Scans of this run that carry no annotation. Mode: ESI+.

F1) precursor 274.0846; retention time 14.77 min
m/z | intensidad (%)
91.052 | 2
105.062 | 3
107.072 | 3
108.042 | 28
109.040 | 4
126.049 | 4
217.099 | 3
246.094 | 2
254.106 | 3
274.085 | 100

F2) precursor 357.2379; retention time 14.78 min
m/z | intensidad (%)
110.100 | 26
267.106 | 26
292.051 | 27
311.216 | 29
339.228 | 100
341.129 | 25
341.247 | 78
355.121 | 26
355.269 | 36
357.235 | 86

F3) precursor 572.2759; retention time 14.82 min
m/z | intensidad (%)
276.080 | 10
288.082 | 4
290.094 | 4
304.083 | 7
454.262 | 4
490.298 | 7
554.280 | 12
555.288 | 4
556.257 | 4
572.283 | 100

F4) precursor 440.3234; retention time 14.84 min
m/z | intensidad (%)
117.094 | 32
303.186 | 39
323.146 | 35
351.222 | 50
369.239 | 56
385.228 | 68
386.241 | 40
387.240 | 39
403.246 | 100
438.298 | 34

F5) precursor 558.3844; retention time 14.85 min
m/z | intensidad (%)
333.099 | 30
367.238 | 22
372.250 | 23
393.134 | 29
394.305 | 24
521.311 | 43
522.313 | 28
543.350 | 23
555.322 | 27
556.357 | 100

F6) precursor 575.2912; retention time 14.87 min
m/z | intensidad (%)
371.213 | 2
451.302 | 2
454.271 | 4
472.280 | 9
473.288 | 5
490.298 | 14
491.291 | 6
572.268 | 8
573.283 | 17
575.297 | 100

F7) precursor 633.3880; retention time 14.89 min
m/z | intensidad (%)
131.085 | 8
263.109 | 8
269.109 | 8
296.108 | 8
369.243 | 9
579.295 | 9
597.344 | 8
599.311 | 8
631.356 | 12
633.379 | 100

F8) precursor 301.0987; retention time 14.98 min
m/z | intensidad (%)
97.006 | 10
98.002 | 4
99.024 | 34
100.024 | 5
126.036 | 100
127.036 | 9
130.071 | 5
144.044 | 5
299.199 | 4
301.102 | 68

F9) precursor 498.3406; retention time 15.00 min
m/z | intensidad (%)
109.076 | 14
127.091 | 16
353.243 | 20
371.247 | 14
427.281 | 38
445.294 | 100
446.307 | 34
480.166 | 16
481.305 | 19
496.366 | 13

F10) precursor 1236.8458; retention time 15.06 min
m/z | intensidad (%)
353.247 | 43
371.258 | 20
389.268 | 66
390.271 | 19
424.306 | 56
425.307 | 16
813.548 | 17
830.576 | 100
831.579 | 53
832.582 | 16

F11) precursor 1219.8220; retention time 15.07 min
m/z | intensidad (%)
335.238 | 12
353.246 | 57
354.250 | 15
371.259 | 34
372.257 | 9
389.268 | 59
390.271 | 15
813.549 | 100
814.552 | 53
815.557 | 16

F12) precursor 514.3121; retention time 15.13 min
m/z | intensidad (%)
105.070 | 5
108.046 | 14
123.080 | 2
126.055 | 3
353.241 | 7
371.260 | 6
494.338 | 2
496.305 | 9
512.346 | 52
514.316 | 100

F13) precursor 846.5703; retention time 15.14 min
m/z | intensidad (%)
353.244 | 40
370.246 | 33
405.256 | 35
423.274 | 68
424.294 | 65
440.302 | 92
441.302 | 100
442.303 | 34
443.211 | 74
445.257 | 34

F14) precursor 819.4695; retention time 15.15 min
m/z | intensidad (%)
130.065 | 82
296.141 | 18
379.251 | 9
399.167 | 9
413.192 | 100
414.189 | 80
415.185 | 30
416.074 | 32
416.248 | 10
490.331 | 16

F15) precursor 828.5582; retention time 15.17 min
m/z | intensidad (%)
351.231 | 15
353.244 | 20
369.242 | 39
370.243 | 30
371.251 | 17
407.278 | 22
422.289 | 93
423.291 | 79
424.299 | 40
427.244 | 100

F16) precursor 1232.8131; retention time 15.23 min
m/z | intensidad (%)
369.241 | 12
387.251 | 12
422.289 | 100
423.290 | 31
424.293 | 7
826.542 | 22
827.544 | 13
828.555 | 23
829.562 | 11
830.565 | 5

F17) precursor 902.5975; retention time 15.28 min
m/z | intensidad (%)
354.248 | 32
445.295 | 42
446.293 | 51
447.309 | 31
481.306 | 36
483.323 | 35
498.339 | 100
499.342 | 86
500.353 | 71
503.276 | 38

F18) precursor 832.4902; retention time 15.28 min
m/z | intensidad (%)
130.061 | 4
284.139 | 5
413.190 | 7
414.156 | 4
427.243 | 100
428.246 | 96
429.250 | 43
430.238 | 6
431.275 | 5
832.484 | 6

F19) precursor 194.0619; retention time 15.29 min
m/z | intensidad (%)
91.047 | 100
92.050 | 55
93.056 | 31
94.068 | 28
103.059 | 9
107.082 | 58
115.054 | 25
119.043 | 37
120.889 | 10

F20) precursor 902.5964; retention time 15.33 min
m/z | intensidad (%)
353.246 | 50
354.245 | 41
423.296 | 39
429.295 | 78
447.305 | 35
481.312 | 56
482.316 | 62
483.327 | 68
499.342 | 34
500.352 | 100

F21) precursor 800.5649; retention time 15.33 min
m/z | intensidad (%)
325.252 | 14
326.253 | 10
343.260 | 65
344.264 | 33
369.245 | 11
396.311 | 100
397.312 | 55
405.263 | 10
422.286 | 17
423.290 | 14

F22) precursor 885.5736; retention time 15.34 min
m/z | intensidad (%)
353.241 | 56
354.248 | 29
371.253 | 27
445.287 | 35
446.286 | 28
447.301 | 25
481.318 | 100
482.323 | 64
483.328 | 33
484.310 | 23

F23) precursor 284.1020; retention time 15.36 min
m/z | intensidad (%)
109.002 | 5
113.035 | 9
140.048 | 100
141.055 | 15
167.057 | 24
168.056 | 8
185.073 | 12
186.071 | 8
239.092 | 13
284.100 | 98

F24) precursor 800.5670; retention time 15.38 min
m/z | intensidad (%)
327.267 | 22
343.262 | 73
344.264 | 35
351.229 | 19
369.239 | 37
396.309 | 100
397.312 | 45
405.265 | 19
422.290 | 62
423.287 | 33

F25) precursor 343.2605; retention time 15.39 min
m/z | intensidad (%)
105.072 | 13
111.077 | 9
129.066 | 12
295.086 | 11
309.249 | 10
313.094 | 64
325.252 | 10
327.265 | 90
341.260 | 12
343.261 | 100

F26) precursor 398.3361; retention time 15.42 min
m/z | intensidad (%)
98.093 | 9
119.082 | 4
325.250 | 3
327.270 | 29
328.266 | 8
343.263 | 16
344.265 | 10
345.274 | 15
396.323 | 27
398.340 | 100

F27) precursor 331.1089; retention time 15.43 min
m/z | intensidad (%)
102.042 | 3
105.061 | 2
128.051 | 4
129.057 | 16
130.058 | 3
133.049 | 7
285.107 | 1
287.115 | 4
303.115 | 1
331.107 | 100

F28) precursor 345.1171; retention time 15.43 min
m/z | intensidad (%)
266.082 | 4
267.090 | 9
268.098 | 6
284.094 | 7
285.101 | 15
295.083 | 11
313.095 | 49
314.098 | 14
327.264 | 6
345.121 | 100

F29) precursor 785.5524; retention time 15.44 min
m/z | intensidad (%)
309.200 | 72
327.265 | 71
331.114 | 100
345.289 | 96
346.285 | 39
371.253 | 53
378.144 | 52
398.297 | 35
407.284 | 34
770.326 | 35

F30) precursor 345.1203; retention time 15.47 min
m/z | intensidad (%)
266.084 | 6
267.088 | 10
268.094 | 6
284.094 | 6
285.097 | 13
295.090 | 14
296.086 | 4
313.098 | 64
314.097 | 12
345.123 | 100

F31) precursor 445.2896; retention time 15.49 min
m/z | intensidad (%)
105.062 | 28
110.994 | 18
311.189 | 18
353.242 | 100
359.211 | 23
384.075 | 19
390.280 | 44
427.293 | 19
428.307 | 21
443.196 | 34

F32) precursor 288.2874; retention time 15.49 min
m/z | intensidad (%)
91.048 | 2
105.044 | 2
106.087 | 12
115.075 | 2
118.063 | 2
119.082 | 2
134.030 | 2
165.072 | 2
271.163 | 4
288.289 | 100

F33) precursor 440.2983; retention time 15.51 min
m/z | intensidad (%)
105.066 | 12
333.218 | 14
351.233 | 57
352.237 | 11
369.241 | 46
370.248 | 15
387.250 | 76
388.253 | 12
405.260 | 100
406.264 | 19

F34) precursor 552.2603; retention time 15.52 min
m/z | intensidad (%)
260.118 | 13
327.137 | 14
345.152 | 100
353.246 | 29
363.157 | 45
371.262 | 39
389.272 | 14
462.308 | 25
463.291 | 13
550.340 | 13

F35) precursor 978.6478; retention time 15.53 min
m/z | intensidad (%)
353.247 | 75
354.254 | 52
445.295 | 92
446.292 | 99
447.301 | 38
481.312 | 100
482.311 | 48
483.297 | 31
498.339 | 37
962.609 | 28

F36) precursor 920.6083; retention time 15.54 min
m/z | intensidad (%)
333.204 | 27
354.244 | 25
388.260 | 37
441.283 | 41
443.266 | 25
444.256 | 36
445.258 | 100
481.313 | 35
501.307 | 25
666.257 | 25

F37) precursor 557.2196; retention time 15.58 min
m/z | intensidad (%)
353.239 | 12
355.256 | 17
371.250 | 27
385.134 | 7
385.219 | 8
404.189 | 7
471.153 | 8
554.328 | 10
555.380 | 10
557.216 | 100

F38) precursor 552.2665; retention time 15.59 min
m/z | intensidad (%)
105.064 | 9
311.199 | 11
353.243 | 20
371.261 | 19
497.289 | 18
498.279 | 8
515.298 | 100
516.304 | 43
517.305 | 11
549.349 | 10

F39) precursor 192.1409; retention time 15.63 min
m/z | intensidad (%)
91.052 | 37
100.071 | 7
117.990 | 2
118.064 | 7
119.047 | 100
120.050 | 11
130.057 | 2

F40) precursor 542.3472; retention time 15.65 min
m/z | intensidad (%)
120.043 | 4
136.073 | 15
335.236 | 6
353.249 | 10
371.260 | 10
372.270 | 4
373.273 | 4
489.289 | 4
540.345 | 6
542.345 | 100

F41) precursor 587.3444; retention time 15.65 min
m/z | intensidad (%)
181.082 | 2
335.233 | 3
353.249 | 5
371.253 | 2
515.303 | 2
519.312 | 4
537.327 | 5
573.342 | 4
585.346 | 4
587.347 | 100

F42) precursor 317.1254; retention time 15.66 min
m/z | intensidad (%)
102.047 | 5
105.056 | 2
128.045 | 2
129.056 | 21
130.069 | 2
133.050 | 5
271.116 | 1
285.108 | 1
289.134 | 2
317.128 | 100

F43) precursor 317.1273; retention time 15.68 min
m/z | intensidad (%)
102.044 | 3
103.044 | 1
105.056 | 3
128.049 | 5
129.055 | 17
133.054 | 6
256.116 | 1
287.116 | 3
298.071 | 1
317.128 | 100

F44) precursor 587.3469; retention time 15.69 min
m/z | intensidad (%)
335.226 | 3
353.240 | 2
519.320 | 3
537.322 | 5
551.330 | 2
569.343 | 2
570.328 | 2
573.358 | 3
585.361 | 4
587.349 | 100

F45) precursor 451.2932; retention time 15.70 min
m/z | intensidad (%)
119.081 | 5
279.031 | 5
288.123 | 5
362.130 | 5
365.248 | 6
378.237 | 5
414.332 | 7
418.081 | 5
449.271 | 6
451.293 | 100

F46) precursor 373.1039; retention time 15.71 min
m/z | intensidad (%)
91.051 | 42
105.069 | 40
116.054 | 26
121.091 | 26
143.083 | 29
159.111 | 50
299.074 | 26
303.065 | 54
355.249 | 39
371.248 | 100

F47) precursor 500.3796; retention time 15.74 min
m/z | intensidad (%)
107.062 | 33
109.098 | 44
117.083 | 97
291.203 | 41
355.247 | 60
358.064 | 40
383.223 | 33
387.211 | 48
483.350 | 100
498.235 | 49

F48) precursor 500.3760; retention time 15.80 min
m/z | intensidad (%)
105.067 | 40
117.086 | 65
246.103 | 20
253.860 | 21
299.193 | 24
364.105 | 20
448.274 | 22
483.349 | 100
484.354 | 77
498.272 | 32

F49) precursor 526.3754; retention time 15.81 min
m/z | intensidad (%)
353.247 | 17
354.245 | 9
371.251 | 11
380.330 | 50
381.334 | 11
455.275 | 22
473.289 | 75
474.286 | 29
509.305 | 10
526.378 | 100

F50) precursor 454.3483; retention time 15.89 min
m/z | intensidad (%)
357.231 | 4
365.284 | 12
383.288 | 16
384.291 | 6
385.227 | 12
401.302 | 100
402.305 | 31
403.250 | 19
426.218 | 6
454.343 | 13

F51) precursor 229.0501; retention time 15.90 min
m/z | intensidad (%)
85.995 | 4
89.032 | 13
90.035 | 6
95.083 | 5
96.085 | 4
109.077 | 4
115.051 | 5
116.047 | 100
117.048 | 9
144.043 | 35

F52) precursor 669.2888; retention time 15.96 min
m/z | intensidad (%)
288.250 | 51
335.165 | 100
336.153 | 43
359.250 | 37
369.249 | 39
370.117 | 53
428.248 | 36
636.365 | 36
667.275 | 42
667.449 | 47

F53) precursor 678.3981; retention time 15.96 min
m/z | intensidad (%)
269.160 | 14
288.258 | 13
369.250 | 14
532.311 | 17
549.341 | 96
550.350 | 33
609.313 | 13
660.173 | 13
676.456 | 33
678.393 | 100

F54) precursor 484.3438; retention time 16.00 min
m/z | intensidad (%)
107.044 | 45
306.100 | 28
353.248 | 52
357.151 | 25
362.125 | 29
371.255 | 100
428.277 | 27
429.315 | 28
431.305 | 30
461.204 | 24

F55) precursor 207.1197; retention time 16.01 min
m/z | intensidad (%)
97.001 | 41
105.047 | 36
109.098 | 24
119.030 | 71
120.047 | 38
120.107 | 36
123.995 | 56
125.011 | 100
127.001 | 27
133.050 | 34

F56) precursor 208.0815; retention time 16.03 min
m/z | intensidad (%)
94.022 | 22
97.005 | 100
104.037 | 34
119.033 | 39
121.058 | 22
123.004 | 21
123.989 | 23
124.999 | 30
133.056 | 34
178.031 | 32

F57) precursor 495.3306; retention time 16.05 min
m/z | intensidad (%)
335.238 | 26
353.243 | 100
354.252 | 42
355.266 | 34
369.234 | 26
371.255 | 83
372.259 | 26
443.295 | 35
459.300 | 91
460.283 | 30

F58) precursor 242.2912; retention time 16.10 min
m/z | intensidad (%)
102.043 | 39
103.053 | 45
106.066 | 39
107.044 | 26
107.105 | 35
130.174 | 100
131.153 | 37
144.070 | 77
155.064 | 37
230.098 | 46

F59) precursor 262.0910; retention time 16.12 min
m/z | intensidad (%)
97.007 | 5
99.022 | 16
112.021 | 3
113.029 | 7
126.036 | 100
127.037 | 9
128.032 | 3
262.089 | 32

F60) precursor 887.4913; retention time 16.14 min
m/z | intensidad (%)
403.236 | 78
407.097 | 80
422.245 | 76
426.041 | 75
458.157 | 75
484.353 | 96
520.169 | 78
536.152 | 85
580.171 | 80
812.089 | 100

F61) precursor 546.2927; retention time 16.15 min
m/z | intensidad (%)
276.100 | 13
277.104 | 4
286.060 | 4
300.107 | 3
302.145 | 3
396.119 | 3
409.275 | 3
543.343 | 6
544.360 | 7
546.296 | 100

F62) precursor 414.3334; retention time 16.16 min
m/z | intensidad (%)
104.043 | 5
110.040 | 5
121.068 | 4
269.102 | 5
337.093 | 5
396.307 | 6
397.326 | 9
412.110 | 6
412.301 | 5
414.333 | 100

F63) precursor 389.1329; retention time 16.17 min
m/z | intensidad (%)
91.053 | 100
92.051 | 16
105.068 | 21
107.993 | 18
130.070 | 17
271.097 | 58
333.209 | 19
351.236 | 21
369.245 | 21
387.234 | 36

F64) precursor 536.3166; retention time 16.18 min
m/z | intensidad (%)
351.234 | 29
353.245 | 32
369.239 | 98
370.259 | 29
371.256 | 56
483.273 | 75
485.288 | 29
501.274 | 100
502.299 | 26
534.307 | 40

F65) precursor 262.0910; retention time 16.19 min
m/z | intensidad (%)
97.008 | 6
99.023 | 23
112.023 | 3
113.026 | 4
126.036 | 100
127.038 | 9
128.032 | 4
262.089 | 41

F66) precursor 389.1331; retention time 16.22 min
m/z | intensidad (%)
91.051 | 100
92.056 | 6
120.078 | 15
194.065 | 22
271.092 | 65
272.096 | 9
353.242 | 8
369.240 | 6
387.245 | 7
389.136 | 82

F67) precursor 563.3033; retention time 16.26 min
m/z | intensidad (%)
355.261 | 36
371.261 | 28
373.277 | 26
491.247 | 27
509.264 | 100
510.273 | 34
528.286 | 41
545.285 | 76
546.298 | 38
561.343 | 26

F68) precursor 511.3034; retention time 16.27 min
m/z | intensidad (%)
105.036 | 39
337.256 | 33
353.242 | 100
354.245 | 34
355.273 | 31
356.265 | 28
371.255 | 37
459.301 | 89
475.297 | 35
511.300 | 54

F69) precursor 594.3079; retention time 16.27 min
m/z | intensidad (%)
105.068 | 71
310.104 | 54
373.274 | 78
385.147 | 54
432.166 | 100
447.300 | 66
459.299 | 78
542.273 | 72
559.319 | 53
592.314 | 62

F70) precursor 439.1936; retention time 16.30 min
m/z | intensidad (%)
280.144 | 72
281.145 | 15
308.136 | 29
341.247 | 8
351.237 | 6
359.254 | 5
369.237 | 11
387.251 | 21
405.262 | 100
406.267 | 22

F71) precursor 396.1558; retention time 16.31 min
m/z | intensidad (%)
98.094 | 15
105.067 | 11
325.218 | 7
336.127 | 17
337.132 | 8
343.229 | 13
361.238 | 33
364.117 | 6
394.314 | 18
396.159 | 100

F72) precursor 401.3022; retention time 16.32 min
m/z | intensidad (%)
109.087 | 65
132.036 | 57
256.090 | 61
270.086 | 98
271.154 | 94
285.121 | 95
296.129 | 86
383.314 | 82
384.290 | 99
385.296 | 100

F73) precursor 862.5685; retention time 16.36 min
m/z | intensidad (%)
341.250 | 11
385.311 | 13
387.271 | 10
403.329 | 9
405.258 | 27
406.270 | 30
440.299 | 100
441.302 | 88
442.306 | 25
848.607 | 8

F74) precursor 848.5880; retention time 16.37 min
m/z | intensidad (%)
314.122 | 13
387.255 | 17
405.254 | 35
406.269 | 23
427.256 | 12
440.297 | 77
441.302 | 100
442.304 | 25
445.252 | 65
446.257 | 17

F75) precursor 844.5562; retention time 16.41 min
m/z | intensidad (%)
369.243 | 13
371.253 | 11
387.250 | 14
405.263 | 52
406.262 | 12
407.276 | 10
424.302 | 32
440.301 | 100
441.301 | 28
442.311 | 10

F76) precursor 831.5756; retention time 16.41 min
m/z | intensidad (%)
353.243 | 32
355.256 | 37
371.260 | 86
372.268 | 26
373.270 | 53
424.302 | 100
425.305 | 50
426.314 | 36
429.271 | 43
440.300 | 49

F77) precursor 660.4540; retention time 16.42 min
m/z | intensidad (%)
117.062 | 83
313.083 | 82
315.217 | 99
324.107 | 76
371.244 | 85
372.265 | 93
386.140 | 92
412.795 | 83
623.368 | 100
626.313 | 83

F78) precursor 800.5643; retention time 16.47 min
m/z | intensidad (%)
269.186 | 21
341.246 | 36
353.245 | 11
371.254 | 27
372.264 | 11
394.292 | 100
395.293 | 40
396.315 | 13
424.305 | 53
425.307 | 26

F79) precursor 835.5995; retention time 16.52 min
m/z | intensidad (%)
355.261 | 45
356.268 | 51
373.269 | 26
374.272 | 23
426.321 | 31
427.322 | 37
429.260 | 100
430.263 | 72
818.580 | 22
819.591 | 24

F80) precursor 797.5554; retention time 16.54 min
m/z | intensidad (%)
335.231 | 6
353.247 | 12
355.260 | 100
356.269 | 36
371.254 | 51
372.256 | 28
373.271 | 40
374.276 | 17
389.269 | 7
390.271 | 6

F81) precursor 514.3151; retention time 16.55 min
m/z | intensidad (%)
108.045 | 13
110.061 | 3
126.053 | 2
335.242 | 2
353.246 | 2
371.261 | 9
372.256 | 1
496.295 | 3
497.307 | 2
514.315 | 100

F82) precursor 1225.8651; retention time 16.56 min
m/z | intensidad (%)
355.262 | 81
356.266 | 25
371.258 | 13
373.272 | 95
374.276 | 35
815.567 | 24
816.567 | 23
817.579 | 100
818.581 | 48
819.586 | 15

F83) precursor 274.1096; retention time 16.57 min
m/z | intensidad (%)
107.079 | 12
117.056 | 11
140.051 | 45
143.067 | 20
143.833 | 10
154.062 | 13
158.057 | 13
171.070 | 11
242.086 | 26
274.106 | 100

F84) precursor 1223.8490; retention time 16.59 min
m/z | intensidad (%)
355.263 | 77
356.265 | 22
371.257 | 29
373.274 | 100
374.277 | 28
815.564 | 53
816.569 | 29
817.581 | 86
818.584 | 42
819.581 | 12

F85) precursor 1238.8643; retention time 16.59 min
m/z | intensidad (%)
371.257 | 28
373.271 | 25
424.305 | 100
425.307 | 28
426.315 | 19
830.575 | 24
831.578 | 13
832.592 | 38
833.597 | 18
834.605 | 29

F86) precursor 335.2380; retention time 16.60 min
m/z | intensidad (%)
105.064 | 53
273.144 | 78
277.196 | 100
279.173 | 61
280.074 | 54
290.063 | 46
291.211 | 86
292.174 | 32
317.204 | 44
333.121 | 54

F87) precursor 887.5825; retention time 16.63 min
m/z | intensidad (%)
335.235 | 12
353.247 | 68
354.246 | 23
371.254 | 10
445.293 | 63
446.294 | 29
463.303 | 15
481.314 | 100
482.318 | 49
483.327 | 10

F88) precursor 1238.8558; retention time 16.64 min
m/z | intensidad (%)
371.257 | 28
373.272 | 26
424.305 | 100
425.307 | 28
426.320 | 17
830.576 | 24
831.579 | 13
832.591 | 37
833.592 | 22
834.602 | 27

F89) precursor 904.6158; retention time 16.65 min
m/z | intensidad (%)
353.246 | 100
355.268 | 32
425.304 | 32
426.324 | 31
445.294 | 65
446.295 | 48
481.319 | 94
482.318 | 39
498.343 | 70
499.345 | 52

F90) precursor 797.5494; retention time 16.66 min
m/z | intensidad (%)
335.245 | 17
353.254 | 16
355.263 | 100
356.266 | 43
371.259 | 89
372.257 | 20
373.266 | 39
374.264 | 21
393.266 | 22
424.303 | 23

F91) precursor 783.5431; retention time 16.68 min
m/z | intensidad (%)
287.196 | 10
323.236 | 6
331.262 | 10
341.252 | 15
342.252 | 7
359.257 | 100
360.261 | 40
361.263 | 5
371.257 | 8
377.265 | 17

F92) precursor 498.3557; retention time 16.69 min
m/z | intensidad (%)
115.071 | 18
255.089 | 10
335.238 | 13
353.243 | 83
371.257 | 32
427.259 | 12
445.293 | 100
446.303 | 22
447.302 | 12
481.293 | 17

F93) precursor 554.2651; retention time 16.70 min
m/z | intensidad (%)
105.061 | 7
131.084 | 6
146.049 | 5
277.093 | 5
288.082 | 14
371.242 | 5
422.189 | 5
538.341 | 6
551.379 | 5
554.267 | 100

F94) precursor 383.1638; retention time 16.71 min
m/z | intensidad (%)
108.086 | 6
167.063 | 10
266.130 | 100
267.134 | 16
294.123 | 36
298.112 | 6
304.097 | 7
347.191 | 7
381.055 | 6
383.164 | 23

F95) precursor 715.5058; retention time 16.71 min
m/z | intensidad (%)
273.224 | 39
335.243 | 25
353.242 | 18
355.252 | 22
371.258 | 100
372.263 | 27
373.270 | 35
389.257 | 25
424.305 | 37
425.314 | 18

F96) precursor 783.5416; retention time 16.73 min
m/z | intensidad (%)
287.200 | 8
288.201 | 4
331.260 | 6
341.248 | 19
342.250 | 5
359.256 | 100
360.260 | 27
371.256 | 5
377.265 | 12
378.266 | 5

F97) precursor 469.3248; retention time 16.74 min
m/z | intensidad (%)
105.064 | 4
107.084 | 7
133.095 | 4
355.264 | 100
356.268 | 34
371.264 | 6
373.271 | 27
374.279 | 5
415.289 | 4
416.277 | 3

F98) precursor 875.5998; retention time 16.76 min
m/z | intensidad (%)
355.261 | 81
356.262 | 45
372.254 | 10
373.268 | 14
374.278 | 9
429.250 | 11
469.323 | 100
470.324 | 62
471.331 | 21
473.287 | 10

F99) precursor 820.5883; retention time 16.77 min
m/z | intensidad (%)
355.260 | 10
356.266 | 8
359.260 | 6
373.272 | 9
424.297 | 12
425.310 | 7
426.315 | 19
427.319 | 8
429.260 | 100
430.269 | 14

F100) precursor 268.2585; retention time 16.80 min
m/z | intensidad (%)
91.058 | 60
105.044 | 73
113.032 | 77
119.067 | 65
124.073 | 100
135.900 | 10
240.818 | 35
266.165 | 77

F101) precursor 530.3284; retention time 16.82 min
m/z | intensidad (%)
98.089 | 8
105.065 | 10
265.147 | 8
273.107 | 10
371.252 | 10
380.288 | 8
492.255 | 8
493.278 | 11
528.367 | 13
530.327 | 100

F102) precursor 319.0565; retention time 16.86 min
m/z | intensidad (%)
97.012 | 44
105.063 | 100
130.060 | 69
159.113 | 46
254.321 | 46
256.083 | 46
289.094 | 45
299.122 | 62
300.019 | 41
303.045 | 62

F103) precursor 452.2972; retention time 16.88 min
m/z | intensidad (%)
105.068 | 3
335.236 | 3
353.244 | 20
354.255 | 3
355.261 | 11
371.257 | 100
372.260 | 24
373.268 | 10
389.269 | 3
452.297 | 9

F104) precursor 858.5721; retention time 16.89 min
m/z | intensidad (%)
353.244 | 23
355.257 | 12
371.256 | 100
372.260 | 32
424.303 | 86
425.308 | 39
426.316 | 10
452.300 | 47
453.303 | 28
454.309 | 16

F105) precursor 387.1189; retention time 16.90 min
m/z | intensidad (%)
91.050 | 19
105.070 | 17
107.082 | 16
121.064 | 38
303.064 | 33
351.236 | 18
353.244 | 49
369.242 | 32
371.255 | 100
387.121 | 24

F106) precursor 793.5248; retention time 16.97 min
m/z | intensidad (%)
333.222 | 18
351.235 | 14
352.241 | 16
353.102 | 8
369.240 | 58
370.240 | 27
387.247 | 100
388.257 | 52
409.097 | 10
409.228 | 11

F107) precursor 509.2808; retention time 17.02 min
m/z | intensidad (%)
105.066 | 30
120.077 | 43
311.136 | 31
335.234 | 30
353.243 | 64
371.246 | 43
459.300 | 100
467.172 | 23
474.322 | 61
509.278 | 75

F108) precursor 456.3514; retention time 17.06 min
m/z | intensidad (%)
283.175 | 66
355.255 | 18
365.245 | 37
371.259 | 26
383.262 | 100
384.261 | 24
401.265 | 70
402.275 | 18
421.315 | 24
437.278 | 17

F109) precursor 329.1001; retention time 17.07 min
m/z | intensidad (%)
91.052 | 27
105.068 | 25
109.096 | 25
145.115 | 20
271.140 | 20
274.894 | 20
277.206 | 37
293.203 | 37
311.094 | 100
312.096 | 20

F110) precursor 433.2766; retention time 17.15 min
m/z | intensidad (%)
91.049 | 10
95.083 | 7
121.068 | 8
137.045 | 79
279.243 | 10
413.288 | 9
415.271 | 24
416.262 | 8
431.266 | 6
433.275 | 100

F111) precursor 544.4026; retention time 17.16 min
m/z | intensidad (%)
95.082 | 15
283.172 | 17
371.228 | 100
372.229 | 21
408.286 | 56
409.296 | 39
509.368 | 61
510.368 | 26
525.322 | 19
542.342 | 19

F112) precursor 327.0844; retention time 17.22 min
m/z | intensidad (%)
109.057 | 2
273.178 | 2
275.197 | 2
283.056 | 4
291.191 | 2
295.060 | 2
297.051 | 2
312.062 | 33
313.056 | 5
327.084 | 100

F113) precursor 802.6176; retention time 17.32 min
m/z | intensidad (%)
339.267 | 10
341.283 | 19
357.278 | 75
358.281 | 27
359.290 | 13
410.326 | 100
411.328 | 37
412.337 | 17
787.604 | 5
789.623 | 6

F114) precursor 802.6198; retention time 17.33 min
m/z | intensidad (%)
339.267 | 10
341.282 | 16
357.277 | 80
358.281 | 27
359.290 | 12
410.325 | 100
411.327 | 38
412.337 | 15
787.607 | 6
789.620 | 5

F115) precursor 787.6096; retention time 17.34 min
m/z | intensidad (%)
341.282 | 99
342.287 | 20
357.277 | 39
358.284 | 19
359.292 | 100
360.296 | 33
375.289 | 9
394.292 | 14
410.325 | 11
787.607 | 13

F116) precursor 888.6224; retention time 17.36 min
m/z | intensidad (%)
353.250 | 19
427.280 | 19
443.275 | 62
444.279 | 27
481.305 | 15
496.328 | 100
497.330 | 42
498.335 | 49
499.334 | 14
501.285 | 18

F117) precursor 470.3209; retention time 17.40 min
m/z | intensidad (%)
105.068 | 8
109.066 | 9
381.320 | 9
397.309 | 13
410.307 | 16
415.313 | 14
417.334 | 7
452.316 | 100
453.316 | 24
454.317 | 8

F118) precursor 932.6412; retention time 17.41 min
m/z | intensidad (%)
469.280 | 6
485.276 | 8
487.296 | 13
523.313 | 5
538.329 | 6
539.346 | 12
540.345 | 14
543.290 | 100
544.292 | 28
545.298 | 8

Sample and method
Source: Bacteria (unidentified marine isolate)
Instrument: micrOTOF-Q II
Study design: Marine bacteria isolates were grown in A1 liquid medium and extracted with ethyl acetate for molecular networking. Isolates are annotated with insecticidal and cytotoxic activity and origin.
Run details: extract: ethyl acetate; material: bacterial culture extract; method: C18 reverse phase, ESI positive, micrOTOF-Q II; insecticidal activity class: C; medium: A1 liquid medium
Project: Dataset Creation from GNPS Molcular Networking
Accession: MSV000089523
